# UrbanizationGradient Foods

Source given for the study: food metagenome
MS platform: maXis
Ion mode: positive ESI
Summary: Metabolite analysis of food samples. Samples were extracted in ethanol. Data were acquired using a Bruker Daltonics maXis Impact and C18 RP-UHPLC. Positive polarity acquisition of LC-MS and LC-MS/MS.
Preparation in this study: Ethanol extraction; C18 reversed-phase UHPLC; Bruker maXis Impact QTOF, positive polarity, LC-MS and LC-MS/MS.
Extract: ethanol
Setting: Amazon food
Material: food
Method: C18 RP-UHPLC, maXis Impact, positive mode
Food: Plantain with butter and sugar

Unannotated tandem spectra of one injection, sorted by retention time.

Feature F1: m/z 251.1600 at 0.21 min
129.0030|1000  143.0178|512  198.1122|463  216.1239|347  101.0091|248  72.0811|200  216.0854|166  145.0161|154  144.0213|146  131.0000|144  147.0132|138  156.0653|131  130.0042|129  155.0177|128  174.0755|119  154.0873|107  234.0950|94  156.1019|90  161.0315|80  189.0227|79  215.1384|78  82.9981|66  149.0138|62  138.0535|59  188.0913|58  148.0156|56  167.0206|52  185.0279|50  97.0276|47  141.0049|46  171.0113|45  119.0184|45  84.0817|43  126.0901|41  113.0075|41  112.0744|40

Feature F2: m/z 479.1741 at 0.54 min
259.1151|1000  243.0474|322  213.0739|316  261.0939|161  260.1174|158  241.1036|49  259.0147|44  244.0525|29  262.1033|24  244.0979|24  215.0198|21  214.0758|19  162.0542|16  197.0158|15  256.1164|14  169.0168|12  219.0160|12  173.0105|11  245.0525|11  303.1295|10

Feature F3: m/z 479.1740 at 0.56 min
259.1152|1000  213.0731|349  243.0470|302  260.1183|137  241.1054|108  261.0950|66  256.1138|50  162.0544|42  259.0221|41  244.0483|36  244.0997|28  262.1054|25  197.0137|19  214.0763|18  215.0241|17  173.0116|16  169.0171|12  261.0269|10

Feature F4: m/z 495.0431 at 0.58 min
259.1145|1000  275.1104|287  243.0461|247  213.0735|232  201.9936|144  230.9943|127  159.9825|120  202.9986|111  277.1227|96  241.1060|88  216.9801|71  160.9897|63  212.9811|62  177.9944|60  214.9849|60  325.0016|59  259.0208|59  256.9695|57  174.9672|56  260.1190|54  249.0073|52  220.0421|50  184.9563|50  188.9888|50  235.0261|49  292.9983|49  245.0102|48  132.9583|47  182.9745|47  301.0382|47  388.9810|47  206.9954|46  268.9972|46  157.0497|46  162.0542|44  289.0342|42

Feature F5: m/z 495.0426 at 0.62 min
259.1144|1000  213.0730|358  275.1074|341  243.0452|201  230.9932|184  203.0002|156  188.9851|152  277.1260|149  260.1200|126  129.9712|118  159.9805|117  245.0087|89  335.0075|84  226.9613|82  201.9919|81  160.9882|77  177.9908|68  187.0077|68  202.9615|66  219.0191|62  220.0411|62  287.0215|61  301.0341|60  228.9416|59  273.0971|59  217.0181|58  244.9759|58  292.9963|57  276.1118|55  158.9741|54  215.9727|52  221.0084|50  131.9506|48  172.9905|48  254.9936|48  231.0317|47

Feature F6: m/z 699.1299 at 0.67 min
479.0671|1000  215.0208|452  259.0106|446  277.0238|371  233.0340|365  371.0277|341  417.0717|333  419.0512|268  461.0609|239  145.0474|212  375.0579|212  369.0432|209  480.0780|189  331.0664|184  197.0122|178  163.0623|178  313.0583|161  127.0381|160  301.0584|151  295.0323|151  345.0166|145  462.0689|138  271.0453|129  435.0804|121  289.0584|119  241.0371|116  418.0767|113  268.0178|107  265.0290|106  357.0486|104  353.0302|99  319.0370|98  405.0668|97  229.0409|90  309.0252|88  481.0724|88

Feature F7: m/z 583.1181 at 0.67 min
365.1055|1000  201.0070|250  203.0522|207  421.0648|166  219.0166|136  366.1092|97  185.0416|96  317.0548|89  359.0651|89  145.0495|79  237.0280|79  313.0228|70  261.0286|54  403.0509|49  163.0593|47  127.0387|43  361.0429|42  154.9992|35  215.0221|32  558.0123|32  299.0439|30  173.0134|29  287.0049|28  331.0310|23  363.0634|21  289.0601|21  422.0659|20  243.0466|20  275.0487|19  191.0235|19  331.0722|19  404.0598|19  158.9955|19  335.0661|18  197.0105|18  266.9970|17

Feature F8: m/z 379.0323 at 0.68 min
158.0810|1000  188.9837|858  174.9687|561  254.1015|330  202.9626|324  234.9901|319  144.9577|233  157.0497|221  236.0914|195  192.9797|190  146.9358|185  201.0066|184  174.0166|173  206.9939|161  159.0863|156  286.9854|152  84.0440|145  175.1218|134  248.9678|133  144.9957|127  219.0228|120  243.0477|117  198.9823|108  154.9992|108  215.0158|96  175.9755|95  258.9909|89  216.9799|83  154.9498|83  187.9736|80  205.9889|79  186.9895|77  207.9987|77  170.9941|76  203.0526|74  240.9793|74

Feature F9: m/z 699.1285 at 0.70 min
479.0721|1000  259.0135|532  215.0234|404  233.0335|388  417.0714|345  371.0235|343  313.0611|337  419.0473|321  277.0222|295  331.0691|275  375.0619|262  461.0606|242  145.0498|207  268.0174|199  369.0413|179  480.0721|172  345.0118|166  319.0335|164  433.0258|146  169.0163|138  271.0448|128  295.0367|128  197.0093|127  185.0120|115  389.0733|113  405.0652|101  373.0841|91  301.0596|90  163.0638|89  243.0499|85  481.0822|84  418.0745|78  127.0356|77  283.0129|77  289.0616|76  357.0483|76

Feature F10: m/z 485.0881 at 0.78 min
265.0289|1000  205.0084|379  243.0466|272  161.0177|256  267.1196|239  158.9664|164  203.0287|132  175.0353|131  285.0936|116  266.0319|112  209.0768|91  265.1025|86  239.0382|75  157.0485|68  268.0790|67  264.0826|66  267.1627|65  266.1017|55  211.0119|54  259.1152|52  188.0705|47  263.0347|46  193.9706|45  247.0165|44  132.9878|41  267.0302|40  238.0419|39  222.0020|37  277.0086|37  245.0056|37  276.0032|36  213.0783|34  266.9949|34  229.0213|32  323.0589|31

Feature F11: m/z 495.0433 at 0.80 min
259.1149|1000  230.9944|278  188.9852|259  159.9821|229  201.9917|189  243.0474|177  202.9996|173  202.9639|163  277.1238|141  160.9885|140  275.1102|124  213.0723|119  173.9964|116  158.9737|111  100.9679|110  292.9966|108  132.9599|98  249.0068|93  217.0145|92  174.9680|91  187.0016|90  118.9805|86  241.1068|86  301.0371|82  177.9905|82  216.9788|81  184.9896|79  254.9938|79  232.9769|78  388.9795|77  172.9909|75  221.0103|72  212.9839|66  189.9873|65  178.9993|64  229.9864|63

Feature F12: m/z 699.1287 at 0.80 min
479.0694|1000  259.0124|529  277.0210|525  215.0212|439  417.0687|415  233.0325|373  369.0401|335  313.0586|310  419.0512|289  371.0267|281  461.0585|251  268.0181|234  319.0346|232  375.0603|226  197.0115|223  480.0748|210  295.0336|203  345.0096|162  435.0762|143  357.0460|133  373.0074|133  169.0158|125  265.0284|119  301.0616|118  331.0656|111  433.0294|110  405.0718|106  271.0449|104  376.0667|100  257.0335|91  355.0727|90  389.0748|89  251.0454|87  337.0454|87  329.0166|86  345.0530|84

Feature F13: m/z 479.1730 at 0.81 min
259.1147|1000  213.0731|372  243.0472|252  260.1180|136  241.1044|56  256.1136|34  214.0760|28  244.0509|26  259.0209|25  215.0238|24  261.1188|22  197.0138|17  173.0116|17  233.0315|16  155.0005|14  242.1096|13  191.0216|11

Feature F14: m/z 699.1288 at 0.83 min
479.0713|1000  215.0230|668  259.0139|600  369.0423|564  417.0708|532  277.0229|521  233.0336|352  375.0616|338  371.0302|324  295.0337|321  331.0732|302  461.0604|295  419.0488|284  268.0184|265  319.0323|213  480.0742|205  345.0125|194  197.0109|191  313.0598|190  357.0525|176  289.0596|168  265.0292|162  435.0831|159  173.0126|158  333.0500|145  389.0380|129  285.0273|129  329.0176|126  271.0480|125  221.0321|124  301.0619|120  257.0332|115  378.0453|115  203.0241|107  418.0757|99  337.0440|95

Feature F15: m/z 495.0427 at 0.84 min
259.1148|1000  230.9935|591  188.9843|416  202.9989|366  159.9808|354  201.9926|331  243.0468|325  213.0721|320  118.9780|249  160.9915|243  131.9489|196  217.0147|194  212.9842|192  273.0060|187  187.0040|186  301.0341|183  202.9638|181  177.9917|177  215.9705|169  173.9974|167  216.9807|153  388.9769|146  306.9721|142  292.9980|140  158.9751|138  226.9622|133  185.9961|130  100.9680|130  172.9878|124  287.0202|122  274.9815|119  221.0091|115  235.0237|109  246.9518|109  233.9815|106  172.9556|104

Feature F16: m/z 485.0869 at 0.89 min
265.0291|1000  267.1195|401  205.0070|369  161.0183|280  243.0466|229  158.9646|219  285.0907|189  175.0334|158  266.0326|132  265.1035|132  239.0368|122  211.0095|102  209.0782|101  203.0268|100  132.9872|95  219.0221|88  268.0802|84  266.9969|67  262.1168|62  218.9856|59  268.1200|58  257.0621|53  213.0737|50  266.1108|49  235.0368|47  267.0300|46  247.0222|44  349.0632|44  277.0178|44  157.0486|42  203.0567|40  286.0939|40  240.0116|39  259.0084|39  483.1606|35  265.1385|35

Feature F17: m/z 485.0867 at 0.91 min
265.0286|1000  205.0087|428  267.1200|377  161.0186|291  158.9667|291  243.0465|201  175.0324|191  203.0280|155  266.0313|153  132.9870|135  285.0905|112  239.0392|101  179.1036|99  259.1150|71  265.1062|63  209.0769|63  249.1092|60  211.0079|60  277.0188|58  91.0130|57  286.0954|54  267.0404|53  247.0229|51  211.9753|49  215.0264|49  133.0225|47  244.0501|47  268.1203|45  206.0096|43  357.0725|42  309.0500|41  252.0456|38  263.0072|38  257.0544|36  162.0217|35  240.0134|35

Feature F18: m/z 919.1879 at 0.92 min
479.0707|1000  480.0760|186  417.0694|153  461.0609|130  419.0512|73  375.0598|67  481.0750|43  371.0282|39  277.0223|32  435.0812|28  331.0716|27  373.0107|26  418.0736|23  476.1084|22  233.0327|22  215.0205|21  259.0132|20  393.0736|20  433.0313|20  443.0510|20  405.0730|19  313.0595|18  271.0497|17  462.0610|17  319.0313|17  389.0706|15  345.0537|15  389.0417|13  243.0469|13  295.0345|13  399.0642|11  420.0524|11  345.0102|11  483.0640|11  303.0740|10

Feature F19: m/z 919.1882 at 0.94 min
479.0708|1000  480.0742|173  461.0599|145  417.0703|122  419.0487|88  375.0598|72  481.0756|45  371.0269|43  313.0577|31  277.0240|29  331.0715|28  259.0135|27  233.0336|27  435.0804|26  418.0699|25  215.0208|24  462.0594|23  476.1052|21  319.0338|20  373.0077|19  433.0287|18  483.0633|18  345.0489|17  443.0481|17  357.0522|17  389.0395|17  389.0697|16  295.0332|15  315.0381|13  333.0482|12  699.1296|12  399.0548|11  393.0679|10

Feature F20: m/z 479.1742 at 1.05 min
259.1143|1000  213.0736|314  243.0480|296  260.1182|144  241.1054|73  256.1151|43  244.0503|42  214.0759|38  261.1203|33  215.0236|29  197.0124|27  169.0166|22  215.0777|11  233.0352|10

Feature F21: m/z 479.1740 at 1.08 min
259.1146|1000  213.0736|315  243.0469|284  260.1193|120  241.1049|41  214.0767|33  215.0199|31  261.1218|25  244.0526|20  256.1147|18  173.0134|16  233.0325|16  205.0403|14  169.0157|13  150.9699|13  124.9898|13  268.0245|12  245.0536|11  295.0518|10

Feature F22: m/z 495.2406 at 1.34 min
259.1149|1000  213.0726|322  260.1180|141  241.1037|87  261.1215|22  214.0753|18

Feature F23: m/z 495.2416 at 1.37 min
259.1148|1000  213.0730|286  241.1047|104  260.1200|85  214.0760|38  261.1230|32  242.1071|18

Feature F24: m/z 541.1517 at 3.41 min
293.0615|1000  296.1112|370  271.0772|224  295.1165|196  205.0073|171  379.1010|170  541.1552|142  247.0209|129  294.0641|121  219.0602|101  275.0520|92  158.9659|91  173.0164|80  294.1308|78  191.0287|75  361.0881|72  203.0536|68  295.1490|66  295.0682|59  247.0557|55  293.1335|53  218.0781|49  177.0522|45  297.1292|43  380.1097|39  118.9707|35  243.0633|32  166.0484|32  178.0847|31  185.0172|31  270.1330|30  266.0714|29  207.0938|28  263.0704|26  362.0953|25  126.0383|25

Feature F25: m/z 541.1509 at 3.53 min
293.0603|1000  205.0072|276  271.0782|274  294.1301|193  158.9661|179  295.1146|147  218.0780|145  233.0401|122  191.0286|116  294.0621|112  161.0172|104  295.1473|72  275.0505|71  247.0552|55  295.0698|42  206.0089|37  157.0501|33  296.1158|33  293.1300|31  229.0078|29  267.0715|26  291.1156|22  203.0280|22  62.9836|21  185.0204|20  175.0298|19  247.0155|18  162.0889|18  283.0410|17  295.1877|17  263.0704|16  272.0780|16  173.0171|16  192.0334|15  201.0090|15  248.0994|14

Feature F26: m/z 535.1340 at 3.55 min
287.1472|1000  185.0107|987  271.0804|665  287.0488|612  203.0212|411  243.0569|410  331.0694|365  197.0116|358  241.1040|341  241.0017|318  327.0370|298  225.0402|254  245.0316|237  221.0332|236  261.0625|233  285.1288|228  259.0131|225  179.0000|218  169.0155|218  227.0212|210  288.1483|204  305.0529|186  272.0837|176  215.0210|174  387.0576|155  233.0357|154  263.0469|153  289.0544|144  281.0523|142  371.1030|141  259.0470|141  433.1021|124  293.0582|118  323.0616|111  297.0256|103  269.0324|97

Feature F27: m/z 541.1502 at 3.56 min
293.0601|1000  271.0776|289  295.1153|241  294.1304|237  233.0397|210  191.0292|187  161.0186|156  294.0610|134  218.0779|128  205.0062|95  158.9666|74  293.1385|72  173.0194|56  295.0798|47  293.1703|37  207.1004|33  272.0815|32  237.1054|29  219.0824|29  297.1328|27  177.0539|26  263.0464|25  175.0368|25  233.0761|25  275.0505|25  290.0997|22  219.0151|21  281.0239|21  206.0046|20  292.1184|20  265.0731|20  381.2097|19  221.0777|19  296.1128|19  234.0429|19  235.1275|18

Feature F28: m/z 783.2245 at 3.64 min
347.0640|1000  475.1106|793  429.0696|774  535.1293|467  293.0604|466  445.1000|434  287.0446|344  357.0504|320  305.0539|285  387.0567|279  245.0343|213  263.0455|187  369.0498|187  339.0409|185  433.0986|177  365.0741|165  169.0168|149  476.1134|149  532.1660|146  281.0497|145  403.0891|141  536.1383|135  447.0760|129  271.0785|126  243.0522|123  489.0919|121  323.0645|113  327.0372|113  399.0609|111  233.0392|104  430.0761|102  493.1190|96  241.0018|88  340.0425|85  306.0538|83  533.1812|79

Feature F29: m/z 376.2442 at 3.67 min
284.1601|1000  330.2043|266  331.1289|170  285.1649|149  238.1171|137  127.0371|123  164.0809|115  173.0812|112  99.0430|94  169.0634|88  285.1200|79  239.1227|73  206.1306|66  98.9740|64  331.2061|62  213.0709|61  256.1294|60  97.0280|59  169.0161|58  257.0726|58  332.1414|54  144.0624|53  148.0865|51  230.0812|47  227.0259|46  170.0571|43  268.0807|40  101.0223|39  86.0971|39  182.9942|39  145.0500|39  153.0536|39  192.1134|39  215.1003|38  183.0975|37  231.2098|36

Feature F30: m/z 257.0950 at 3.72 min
183.0549|1000  201.0660|434  229.0600|115  155.0614|89  137.0956|81  184.0590|80  202.0693|78  211.0505|49  257.0923|43  156.0441|37  109.0657|24  125.0198|19  96.0812|18  160.0744|18

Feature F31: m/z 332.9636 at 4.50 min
166.9856|1000  165.9786|138  167.9896|137  216.1139|113  244.1052|106  332.9647|106  139.0050|87  205.9348|86  175.0742|84  177.0619|81  168.9788|76  169.0872|72  109.0636|70  202.0675|62  123.1156|57  202.1084|56  95.0863|53  121.1046|52

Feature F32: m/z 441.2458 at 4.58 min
441.2454|1000  395.2035|173  396.2062|87  237.1095|58  123.0410|55  209.0784|55  193.0845|49  439.2201|49  267.1155|45  179.0686|44  321.1621|41  197.0789|40  223.0904|37  253.1391|35  282.1034|33  219.1047|33  411.2000|33  207.0972|31

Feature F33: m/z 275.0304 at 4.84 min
167.9936|1000  108.0438|507  123.0794|201  168.9961|161  137.0588|86  145.0236|79  97.0638|74  157.0459|74  139.0046|71  169.0829|65  109.0513|64  273.1653|55  242.0476|54  158.1122|54

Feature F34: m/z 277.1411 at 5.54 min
201.0460|1000  219.0573|173  149.0246|109  137.0950|106  139.0747|90  141.0229|85  112.9889|70  149.0966|58  173.0522|56  139.0065|54  277.1408|53

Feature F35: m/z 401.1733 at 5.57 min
299.1024|1000  355.1301|911  281.0934|827  309.0854|561  327.0946|445  251.0811|261  265.0629|201  282.0945|199  237.0648|180  310.0905|164  195.0539|156  197.0776|145  300.1082|144  356.1336|140  225.0670|135  311.1053|109  209.0761|102  139.0076|101  213.0667|96  113.0593|91  123.0789|86  123.0434|85  235.0855|82  222.0787|70  301.1015|65  139.0793|64  255.0884|63  165.0557|62  227.0541|62  237.1059|62  164.0600|60  207.0933|58  118.0262|57  196.0558|57  253.0980|57  210.0753|53

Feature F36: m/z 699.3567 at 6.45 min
699.3569|1000  537.3080|94  123.0418|41  209.0803|38  223.0933|36  237.1097|32  323.1427|32  163.0721|31  267.1220|31  197.0755|29  538.3080|27  195.0982|26  181.0828|24  327.1382|23  351.1867|22  271.1178|22  385.1812|21  357.1526|19  111.0433|18  395.1699|17  138.0644|17  249.1110|17  279.1225|17  295.1503|16  121.0628|16  207.1008|16  125.0218|16  137.0583|15  305.1362|15  367.1664|15  179.0715|15  193.1217|15  295.1168|14  269.0937|14  441.2120|14  225.1096|14

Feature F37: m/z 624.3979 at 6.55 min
622.0295|1000  540.0064|131  477.9902|52  558.0178|40  475.9951|33  393.9715|32  455.9871|25  331.9539|19  413.9777|18  415.9712|17  541.0087|16  588.3789|10

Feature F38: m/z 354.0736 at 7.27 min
354.0733|1000  310.0475|83  209.0777|73  257.0219|66  109.1009|52  125.0594|43  123.0801|38  149.1306|38  352.3011|35  123.1149|34  193.0800|33  179.0688|33  269.0215|33  123.0409|32  283.0346|31  109.0657|28  186.0689|28  137.0962|27  197.0806|26  135.0811|26  163.0742|25  181.0843|25  177.1308|24  175.1467|22

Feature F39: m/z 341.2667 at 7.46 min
341.2660|1000  95.0867|144  209.0764|115  105.0697|88  137.0949|87  135.0786|78  123.0409|73  165.0910|68  109.1011|66  163.0768|61  161.0932|54  268.2926|54  139.0701|51  183.0605|50  181.0846|48  121.0616|46  123.1136|42  145.1006|42  206.1194|40  235.1287|40  107.0883|40  97.0667|39  339.1602|39  151.0736|39  219.1009|38  163.1117|38

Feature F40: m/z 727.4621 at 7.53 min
727.4611|1000  184.0737|71  209.0768|27  197.0764|23  123.0396|22  137.0568|22  181.0857|18  267.1219|16  323.1441|16  223.0963|16  235.1307|15  179.0699|14  133.0850|13  329.1611|13  237.1141|12  351.1765|12  327.1432|10  339.1783|10  441.2100|10  325.1601|9  251.0861|9  279.1246|9  285.1326|9  337.1664|9  207.1012|8  311.1469|8  121.0653|8  193.0819|8  109.1000|8  295.1521|8  139.0060|8  311.1024|8  427.1931|8  278.1430|8  177.0844|8  385.1975|8
